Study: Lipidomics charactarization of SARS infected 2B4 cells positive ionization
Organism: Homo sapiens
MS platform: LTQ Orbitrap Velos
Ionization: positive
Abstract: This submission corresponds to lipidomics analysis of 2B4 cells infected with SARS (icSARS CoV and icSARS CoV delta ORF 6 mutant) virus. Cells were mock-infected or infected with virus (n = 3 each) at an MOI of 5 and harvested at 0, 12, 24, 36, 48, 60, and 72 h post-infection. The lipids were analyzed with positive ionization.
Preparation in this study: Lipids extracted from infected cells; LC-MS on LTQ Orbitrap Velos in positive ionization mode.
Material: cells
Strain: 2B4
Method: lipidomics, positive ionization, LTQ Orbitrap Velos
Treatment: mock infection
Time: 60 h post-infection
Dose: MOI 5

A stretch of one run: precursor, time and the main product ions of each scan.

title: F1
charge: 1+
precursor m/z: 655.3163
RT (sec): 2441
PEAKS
263.2454 (0.07)
281.2485 (0.81)
340.0022 (0.21)
371.3247 (0.02)
509.5304 (0.09)
531.6278 (0.04)
598.4305 (0.04)
599.5054 (0.13)
636.9545 (0.06)
638.2357 (1.00)
638.9212 (0.03)
$$$$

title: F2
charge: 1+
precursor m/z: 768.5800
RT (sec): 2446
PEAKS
184.0156 (1.00)
185.0189 (0.20)
186.0197 (0.06)
481.3582 (0.02)
526.3733 (0.03)
527.3844 (0.07)
528.3737 (0.05)
585.5054 (0.05)
625.5752 (0.02)
626.6033 (0.04)
627.5778 (0.32)
709.5203 (0.26)
$$$$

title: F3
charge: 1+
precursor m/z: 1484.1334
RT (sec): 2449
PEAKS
691.6222 (0.03)
692.6247 (0.82)
693.8512 (0.03)
706.1407 (0.02)
706.7646 (0.12)
716.6886 (0.13)
717.6189 (0.21)
718.6221 (0.55)
732.7894 (0.07)
766.6429 (0.52)
767.7363 (0.21)
768.7418 (0.12)
780.7443 (0.06)
781.7073 (0.04)
792.0277 (0.05)
792.6705 (1.00)
793.7172 (0.10)
794.6565 (0.07)
806.7097 (0.17)
875.6622 (0.04)
901.8411 (0.02)
949.8140 (0.03)
975.7241 (0.08)
1425.2964 (0.12)
$$$$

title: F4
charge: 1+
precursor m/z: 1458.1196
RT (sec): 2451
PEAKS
690.6921 (0.02)
691.6454 (0.05)
692.6355 (1.00)
706.6432 (0.11)
716.6427 (0.05)
742.7301 (0.04)
766.6533 (0.83)
767.6536 (0.08)
768.6863 (0.05)
780.6741 (0.13)
875.7772 (0.03)
949.7952 (0.10)
1399.1884 (0.07)
$$$$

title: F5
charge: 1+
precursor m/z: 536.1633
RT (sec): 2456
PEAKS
149.0448 (0.43)
167.0554 (0.15)
221.0845 (0.10)
223.0636 (0.09)
225.0429 (0.03)
239.0950 (0.06)
264.2686 (0.06)
281.0511 (0.61)
299.0616 (1.00)
326.9655 (0.03)
341.0177 (0.07)
344.9764 (0.26)
355.0701 (0.02)
359.0284 (0.15)
415.0364 (0.36)
$$$$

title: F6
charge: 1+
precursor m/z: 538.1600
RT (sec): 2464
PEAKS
91.0573 (0.13)
149.0446 (0.98)
150.0431 (0.10)
151.0414 (0.26)
167.0551 (0.33)
168.0542 (0.06)
169.0519 (0.09)
221.0840 (0.16)
223.0753 (0.11)
225.0429 (0.10)
227.0392 (0.07)
239.0944 (0.06)
265.2712 (0.05)
281.0506 (0.56)
282.0507 (0.32)
283.0480 (0.56)
299.0611 (0.96)
300.0618 (0.50)
301.0583 (1.00)
328.9635 (0.05)
343.0153 (0.07)
344.9751 (0.25)
345.9751 (0.20)
346.9734 (0.51)
359.0278 (0.08)
360.0288 (0.06)
361.0261 (0.17)
417.0331 (0.17)
$$$$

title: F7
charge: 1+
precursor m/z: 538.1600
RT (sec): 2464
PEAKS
281.0343 (0.09)
282.0376 (0.07)
283.0339 (0.12)
504.1668 (0.05)
505.1525 (0.40)
520.0895 (0.20)
521.1794 (1.00)
$$$$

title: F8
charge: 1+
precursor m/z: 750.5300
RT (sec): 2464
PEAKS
266.2535 (0.03)
267.2686 (0.03)
364.2669 (0.79)
365.2639 (1.00)
366.2775 (0.51)
385.2920 (0.21)
386.2769 (0.40)
387.2861 (0.32)
390.3069 (0.02)
609.5692 (0.09)
731.8512 (0.02)
732.5954 (0.34)
$$$$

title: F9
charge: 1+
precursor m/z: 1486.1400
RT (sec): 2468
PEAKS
692.6616 (0.49)
693.6361 (0.71)
694.7007 (0.30)
706.7535 (0.07)
707.6518 (0.13)
718.7081 (0.65)
719.6368 (1.00)
720.6365 (0.95)
732.6124 (0.11)
733.7947 (0.13)
734.6897 (0.09)
766.6290 (0.84)
767.6798 (0.71)
768.6106 (0.57)
769.8257 (0.09)
770.7348 (0.05)
780.7736 (0.13)
781.7089 (0.10)
782.6446 (0.10)
792.6731 (0.43)
793.7062 (0.79)
794.6726 (0.44)
807.7607 (0.07)
808.7039 (0.06)
949.7833 (0.06)
950.8201 (0.10)
977.8154 (0.05)
1427.2987 (0.20)
$$$$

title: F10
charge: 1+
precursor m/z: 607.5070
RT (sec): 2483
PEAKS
265.1903 (0.02)
279.2386 (0.50)
309.2232 (0.02)
495.2957 (0.11)
551.3581 (1.00)
589.5402 (0.06)
$$$$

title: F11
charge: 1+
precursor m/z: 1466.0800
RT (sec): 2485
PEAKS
692.7075 (0.26)
693.6222 (0.44)
694.6957 (0.21)
706.6422 (0.06)
707.7010 (0.25)
717.6445 (0.06)
718.6735 (0.79)
719.6005 (1.00)
720.6306 (0.74)
721.7495 (0.06)
732.6736 (0.28)
733.6172 (0.36)
734.6027 (0.35)
746.6241 (0.92)
747.6256 (0.76)
748.7217 (0.58)
759.7577 (0.06)
760.5889 (0.24)
761.6251 (0.12)
762.7014 (0.13)
772.7855 (0.15)
773.7284 (0.28)
774.6942 (0.33)
929.7280 (0.07)
930.7429 (0.16)
931.8524 (0.10)
957.6973 (0.06)
1407.2543 (0.25)
$$$$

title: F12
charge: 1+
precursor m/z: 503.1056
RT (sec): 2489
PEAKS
91.0574 (0.07)
149.0447 (1.00)
167.0552 (0.38)
221.0843 (0.21)
239.0948 (0.13)
281.0508 (0.60)
299.0614 (0.95)
326.9658 (0.08)
341.0172 (0.11)
344.9761 (0.62)
359.0280 (0.21)
399.0067 (0.02)
415.0358 (0.24)
$$$$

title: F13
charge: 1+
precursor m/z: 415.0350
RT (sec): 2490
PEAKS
91.0575 (0.11)
119.0854 (1.00)
326.9644 (0.08)
344.9760 (0.77)
399.0052 (0.03)
415.0361 (0.11)
$$$$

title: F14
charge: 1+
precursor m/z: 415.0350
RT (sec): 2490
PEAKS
91.0473 (0.03)
119.0500 (1.00)
126.9920 (0.07)
133.0244 (0.06)
247.1217 (0.04)
277.0983 (0.06)
279.1084 (0.02)
295.1068 (0.24)
326.9780 (0.51)
345.0447 (0.04)
397.3495 (0.06)
399.0029 (0.03)
$$$$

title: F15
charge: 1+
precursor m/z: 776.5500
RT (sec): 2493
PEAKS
184.0184 (0.05)
293.2802 (0.02)
385.2897 (0.19)
386.2850 (0.36)
387.2952 (0.24)
390.2865 (0.72)
391.2774 (1.00)
392.2640 (0.52)
392.8998 (0.02)
591.5905 (0.05)
635.5845 (0.08)
757.6238 (0.06)
758.5993 (0.30)
$$$$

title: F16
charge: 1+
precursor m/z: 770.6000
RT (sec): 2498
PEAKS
184.0013 (0.92)
185.0064 (0.20)
186.0117 (0.05)
386.2454 (0.07)
505.2235 (0.05)
629.5299 (0.19)
647.5474 (0.11)
710.6105 (0.02)
727.5052 (1.00)
728.2487 (0.04)
$$$$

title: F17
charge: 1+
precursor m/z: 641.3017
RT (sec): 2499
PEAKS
249.3136 (0.03)
267.2746 (0.47)
303.2544 (0.07)
340.0296 (0.16)
529.4024 (0.11)
570.5363 (0.03)
584.4667 (0.08)
585.4672 (1.00)
586.1234 (0.05)
622.5853 (0.03)
624.2073 (0.70)
$$$$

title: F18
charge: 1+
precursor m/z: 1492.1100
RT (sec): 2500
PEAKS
693.6394 (0.07)
708.7274 (0.04)
718.6470 (0.51)
719.6877 (0.84)
720.6661 (0.46)
732.6608 (0.41)
733.6068 (0.28)
734.6893 (0.49)
744.7104 (0.13)
745.7081 (0.18)
746.6755 (1.00)
747.6373 (0.17)
748.7091 (0.14)
758.6321 (0.46)
759.6964 (0.28)
760.7158 (0.60)
772.6846 (0.43)
773.6598 (0.58)
774.6741 (0.50)
785.7672 (0.09)
786.7222 (0.14)
787.8275 (0.12)
788.8199 (0.10)
929.8245 (0.04)
931.8767 (0.05)
956.8822 (0.06)
957.8828 (0.06)
1433.2031 (0.16)
$$$$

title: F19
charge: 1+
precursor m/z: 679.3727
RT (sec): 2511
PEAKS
184.0363 (0.05)
305.2800 (0.16)
322.0308 (0.33)
323.3152 (1.00)
567.4006 (0.06)
623.4199 (0.23)
662.3157 (0.80)
$$$$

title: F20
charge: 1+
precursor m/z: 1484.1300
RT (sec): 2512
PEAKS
690.7208 (0.02)
692.7063 (0.19)
706.7745 (0.03)
716.6312 (0.43)
717.7728 (0.07)
718.7054 (0.95)
719.6066 (0.02)
730.6646 (0.10)
732.6816 (0.10)
742.6375 (0.60)
756.6031 (0.09)
766.6979 (0.63)
767.7795 (0.05)
768.6459 (1.00)
780.7208 (0.14)
782.7579 (0.09)
792.7133 (0.15)
794.7289 (0.09)
806.7552 (0.04)
808.7026 (0.02)
899.7664 (0.04)
901.7748 (0.05)
925.8079 (0.05)
949.7438 (0.05)
951.8381 (0.03)
975.7384 (0.02)
1425.2081 (0.11)
$$$$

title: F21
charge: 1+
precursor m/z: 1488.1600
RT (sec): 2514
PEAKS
692.6688 (0.06)
716.7252 (0.14)
718.6279 (0.59)
719.6471 (0.89)
720.7296 (0.59)
730.8309 (0.04)
732.6984 (0.08)
733.7255 (0.10)
734.7031 (0.06)
742.6047 (0.25)
743.6914 (0.06)
744.7024 (0.11)
745.6927 (0.10)
746.6492 (0.34)
760.6478 (0.05)
768.6479 (0.70)
769.6567 (1.00)
770.7241 (0.64)
772.7115 (0.18)
782.6606 (0.07)
783.7285 (0.12)
784.7069 (0.12)
794.6610 (0.04)
796.7480 (0.05)
902.7806 (0.06)
903.7711 (0.06)
952.8090 (0.08)
1429.1971 (0.17)
$$$$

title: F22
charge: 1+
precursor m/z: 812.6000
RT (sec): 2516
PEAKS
184.0255 (1.00)
185.0341 (0.20)
186.0313 (0.04)
627.6033 (0.15)
753.5843 (0.03)
$$$$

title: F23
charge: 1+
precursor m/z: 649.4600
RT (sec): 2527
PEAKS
480.2725 (0.05)
481.2761 (0.04)
535.3309 (0.07)
536.3364 (0.58)
537.3395 (1.00)
592.3990 (0.19)
593.4027 (0.51)
649.4575 (0.08)
$$$$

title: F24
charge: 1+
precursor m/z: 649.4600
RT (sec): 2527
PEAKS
536.4039 (0.10)
537.3957 (0.06)
591.5450 (0.11)
592.4865 (1.00)
593.4108 (0.67)
594.0813 (0.03)
$$$$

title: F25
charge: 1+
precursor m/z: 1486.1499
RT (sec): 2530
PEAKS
692.7043 (0.04)
717.6854 (0.03)
718.6487 (0.86)
719.5841 (0.04)
732.6600 (0.11)
742.6837 (0.03)
744.7653 (0.07)
767.6442 (0.03)
768.6613 (1.00)
769.6257 (0.07)
770.6876 (0.03)
782.6570 (0.14)
794.6409 (0.05)
901.7836 (0.07)
951.8057 (0.08)
1427.2241 (0.07)
$$$$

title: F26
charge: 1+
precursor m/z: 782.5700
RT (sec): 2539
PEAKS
184.0090 (0.59)
599.5428 (0.18)
627.5690 (0.02)
641.5738 (0.04)
722.5681 (0.02)
723.5425 (1.00)
724.4865 (0.02)
$$$$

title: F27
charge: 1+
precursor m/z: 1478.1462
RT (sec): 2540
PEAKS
717.6741 (0.04)
718.6361 (1.00)
719.5507 (0.03)
732.6684 (0.12)
734.6315 (0.08)
735.5962 (0.02)
743.7666 (0.02)
744.6810 (0.14)
758.7778 (0.02)
760.6470 (0.68)
761.6691 (0.04)
762.6271 (0.02)
774.6731 (0.13)
901.7159 (0.04)
943.7308 (0.09)
1419.2468 (0.07)
$$$$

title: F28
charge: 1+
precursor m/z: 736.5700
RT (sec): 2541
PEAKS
184.0730 (1.00)
185.0768 (0.26)
186.0774 (0.12)
$$$$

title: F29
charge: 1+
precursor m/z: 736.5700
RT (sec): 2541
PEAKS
184.0262 (1.00)
185.0020 (0.30)
186.0021 (0.11)
359.2628 (0.10)
378.2601 (0.31)
718.5688 (0.06)
$$$$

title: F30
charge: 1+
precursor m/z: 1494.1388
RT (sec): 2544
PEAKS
733.7102 (0.02)
734.6278 (0.85)
748.6382 (0.12)
760.6414 (1.00)
761.6554 (0.03)
774.6400 (0.14)
917.7117 (0.05)
943.7938 (0.05)
1435.2395 (0.05)
$$$$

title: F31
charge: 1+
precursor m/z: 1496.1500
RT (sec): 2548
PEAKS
734.6540 (0.53)
735.6296 (0.87)
736.6337 (0.49)
748.7201 (0.08)
749.6589 (0.12)
750.6951 (0.08)
760.6572 (0.59)
761.6747 (1.00)
762.6823 (0.61)
774.6796 (0.08)
775.7100 (0.11)
776.7026 (0.08)
917.7551 (0.02)
918.7291 (0.05)
919.7773 (0.03)
944.7866 (0.05)
945.6897 (0.04)
1437.2899 (0.10)
$$$$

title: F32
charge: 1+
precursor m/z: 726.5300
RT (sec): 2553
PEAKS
361.3047 (0.16)
362.2966 (0.32)
363.2985 (0.22)
364.2758 (0.71)
365.2700 (1.00)
366.2696 (0.55)
585.5614 (0.02)
708.5886 (0.34)
$$$$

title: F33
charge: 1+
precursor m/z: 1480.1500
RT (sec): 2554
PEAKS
718.5886 (0.50)
719.6515 (1.00)
720.6249 (0.74)
732.6185 (0.03)
733.8102 (0.16)
734.7277 (0.32)
735.7366 (0.21)
736.7488 (0.13)
744.5894 (0.20)
745.6737 (0.38)
746.7336 (0.26)
748.7604 (0.03)
749.6962 (0.04)
758.8014 (0.04)
759.8311 (0.05)
760.6600 (0.58)
761.6647 (0.67)
762.6577 (0.37)
774.6731 (0.08)
775.6953 (0.13)
776.7561 (0.08)
901.7040 (0.03)
902.6615 (0.04)
918.6406 (0.03)
943.8003 (0.10)
944.7004 (0.14)
945.8158 (0.06)
1421.2788 (0.11)
$$$$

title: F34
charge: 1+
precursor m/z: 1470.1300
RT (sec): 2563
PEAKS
734.6263 (0.57)
735.6586 (1.00)
736.6736 (0.59)
748.6530 (0.09)
749.6661 (0.16)
750.7672 (0.09)
917.7312 (0.02)
918.7368 (0.06)
919.7426 (0.05)
1411.1599 (0.06)
$$$$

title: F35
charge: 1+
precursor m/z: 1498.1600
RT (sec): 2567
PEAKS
734.6483 (0.29)
735.6548 (0.73)
736.6287 (0.89)
737.6610 (0.63)
738.6422 (0.21)
748.7129 (0.05)
749.8043 (0.14)
750.8145 (0.11)
751.6580 (0.12)
760.6511 (0.21)
761.6466 (0.69)
762.6860 (1.00)
763.6348 (0.79)
764.6483 (0.31)
774.7822 (0.03)
775.7299 (0.13)
776.7515 (0.12)
777.7199 (0.11)
778.6624 (0.05)
847.7433 (0.02)
848.8525 (0.04)
919.7502 (0.03)
920.8304 (0.06)
921.8604 (0.04)
945.7421 (0.05)
946.7794 (0.06)
1438.6122 (0.02)
1439.2881 (0.13)
$$$$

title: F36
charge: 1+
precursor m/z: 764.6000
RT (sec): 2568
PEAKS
125.0000 (0.02)
184.0731 (1.00)
185.0768 (0.42)
186.0775 (0.47)
187.0809 (0.10)
$$$$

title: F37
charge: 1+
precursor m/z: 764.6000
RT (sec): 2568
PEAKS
184.0366 (1.00)
185.0214 (0.46)
186.0215 (0.48)
187.0263 (0.11)
188.0108 (0.02)
609.6317 (0.02)
623.5343 (0.04)
705.5825 (0.05)
$$$$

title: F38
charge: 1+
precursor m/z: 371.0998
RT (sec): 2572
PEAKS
91.0574 (0.15)
149.0449 (0.04)
266.9993 (0.04)
268.9780 (0.10)
281.0510 (0.04)
285.0092 (1.00)
299.0612 (0.07)
355.0695 (0.22)
$$$$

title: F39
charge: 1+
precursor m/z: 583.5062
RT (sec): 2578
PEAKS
133.0826 (0.03)
145.0758 (0.03)
171.1593 (0.03)
175.1779 (0.03)
185.1167 (0.03)
187.1711 (0.03)
189.2316 (0.03)
201.0937 (0.05)
203.2112 (0.08)
259.2010 (0.03)
261.2367 (0.05)
267.2280 (0.07)
269.2101 (0.19)
271.2473 (0.05)
277.3047 (0.07)
279.2513 (1.00)
285.2230 (0.14)
287.3524 (0.06)
297.2037 (0.03)
303.2357 (0.03)
305.3011 (0.03)
425.4370 (0.06)
471.3676 (0.04)
491.5541 (0.15)
509.5533 (0.09)
527.4205 (0.51)
547.6129 (0.05)
565.5372 (0.28)
$$$$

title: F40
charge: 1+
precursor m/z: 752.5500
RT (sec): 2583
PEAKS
267.2352 (0.03)
361.2614 (0.14)
362.2607 (0.25)
363.2856 (0.18)
364.2715 (0.75)
365.2838 (1.00)
366.2723 (0.51)
387.2853 (0.24)
388.3087 (0.49)
389.3214 (0.38)
390.2917 (0.63)
391.2879 (0.98)
392.2803 (0.55)
611.5900 (0.14)
693.5681 (0.03)
733.6596 (0.03)
734.6083 (0.66)
$$$$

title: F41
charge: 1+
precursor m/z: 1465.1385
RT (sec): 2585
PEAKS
703.5701 (0.04)
704.6160 (0.90)
705.6316 (0.90)
718.6827 (0.10)
719.5908 (0.11)
730.6517 (0.07)
731.6708 (0.21)
734.6935 (0.17)
735.5861 (0.06)
748.7913 (0.04)
760.6420 (1.00)
761.6553 (0.88)
762.6979 (0.05)
774.6215 (0.15)
775.6877 (0.11)
887.8291 (0.04)
888.7725 (0.05)
917.7351 (0.19)
943.7993 (0.22)
944.7783 (0.10)
945.8383 (0.05)
1406.1969 (0.11)
$$$$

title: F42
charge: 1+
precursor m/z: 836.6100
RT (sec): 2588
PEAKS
184.0317 (1.00)
184.9924 (0.12)
186.0435 (0.02)
651.6132 (0.19)
$$$$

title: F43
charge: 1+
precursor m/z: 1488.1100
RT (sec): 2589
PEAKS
308.1700 (0.05)
486.4530 (0.06)
703.1173 (0.05)
706.7344 (0.09)
718.6709 (0.15)
720.5835 (0.05)
728.5854 (0.04)
734.6963 (0.05)
744.6472 (0.38)
756.5558 (0.09)
758.6178 (0.08)
768.6292 (0.16)
769.9022 (0.06)
770.7298 (0.19)
781.5133 (0.06)
782.7609 (0.05)
786.8037 (0.11)
796.9293 (0.07)
869.1012 (0.06)
884.6549 (0.93)
885.6840 (1.00)
886.3417 (0.05)
910.7083 (0.78)
911.7273 (0.93)
912.8768 (0.07)
1399.2716 (0.05)
1429.3521 (0.08)
1444.3070 (0.06)
$$$$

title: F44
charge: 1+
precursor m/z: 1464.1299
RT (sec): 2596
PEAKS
703.6741 (0.05)
704.6412 (0.89)
718.6274 (0.11)
730.7024 (0.12)
734.7031 (0.11)
748.7040 (0.02)
760.6703 (1.00)
761.6836 (0.10)
774.6969 (0.13)
885.6819 (0.03)
887.8514 (0.05)
943.7833 (0.16)
944.7346 (0.09)
1405.2269 (0.06)
$$$$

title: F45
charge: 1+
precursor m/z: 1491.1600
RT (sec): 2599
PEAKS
704.7111 (0.06)
705.6979 (0.07)
713.7008 (0.03)
730.6923 (0.37)
731.6721 (0.70)
732.3486 (0.03)
744.7073 (0.06)
745.6700 (0.10)
760.6761 (1.00)
761.6803 (0.44)
774.6385 (0.09)
775.7992 (0.08)
786.7437 (0.14)
787.6805 (0.11)
913.7998 (0.02)
914.7568 (0.05)
943.7319 (0.62)
944.7499 (0.03)
1432.3176 (0.07)
$$$$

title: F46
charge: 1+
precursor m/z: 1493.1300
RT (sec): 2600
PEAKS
706.6595 (0.08)
707.5423 (0.08)
731.0271 (0.04)
731.6906 (0.14)
732.6315 (0.95)
733.6337 (0.75)
734.5665 (0.05)
735.7062 (0.02)
746.7004 (0.10)
747.6740 (0.08)
758.7324 (0.05)
759.8137 (0.07)
760.6681 (0.75)
761.6735 (1.00)
762.7166 (0.16)
774.7416 (0.13)
775.6810 (0.16)
776.8295 (0.03)
786.7539 (0.16)
787.7669 (0.09)
789.6790 (0.02)
801.7322 (0.02)
916.7603 (0.04)
943.7224 (0.14)
944.7356 (0.25)
945.7278 (0.16)
969.8544 (0.03)
1434.3311 (0.11)
$$$$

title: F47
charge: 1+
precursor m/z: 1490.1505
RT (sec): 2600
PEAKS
704.7020 (0.16)
718.5845 (0.03)
730.6268 (1.00)
734.7343 (0.02)
744.7120 (0.12)
760.6464 (0.92)
774.6810 (0.14)
786.6818 (0.16)
800.7756 (0.03)
913.5753 (0.04)
943.7693 (0.07)
969.7722 (0.04)
970.8051 (0.03)
1431.2186 (0.07)
$$$$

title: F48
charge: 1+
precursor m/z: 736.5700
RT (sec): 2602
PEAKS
184.0730 (1.00)
185.0767 (0.25)
186.0774 (0.12)
$$$$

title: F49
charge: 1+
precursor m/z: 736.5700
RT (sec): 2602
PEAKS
184.0273 (1.00)
185.0182 (0.31)
186.0234 (0.12)
$$$$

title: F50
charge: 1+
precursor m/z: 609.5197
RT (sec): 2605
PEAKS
135.1475 (0.04)
149.1267 (0.03)
171.0502 (0.04)
173.0918 (0.03)
181.1012 (0.03)
185.1407 (0.03)
203.1681 (0.03)
213.0947 (0.04)
261.2335 (0.04)
267.2191 (0.03)
269.2053 (0.06)
277.2404 (0.04)
279.2655 (1.00)
280.0328 (0.03)
285.2056 (0.07)
287.2999 (0.06)
293.3363 (0.05)
295.1511 (0.03)
305.3557 (0.23)
311.2435 (0.06)
313.3123 (0.03)
355.1008 (0.23)
517.5210 (0.03)
535.6039 (0.05)
553.4987 (0.15)
573.5520 (0.04)
591.5872 (0.35)
592.5475 (0.03)
$$$$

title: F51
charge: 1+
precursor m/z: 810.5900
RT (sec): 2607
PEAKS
184.0089 (0.71)
185.0125 (0.03)
625.5969 (0.04)
626.5858 (0.18)
627.5865 (0.06)
749.6288 (0.09)
750.5789 (1.00)
751.5690 (0.36)
$$$$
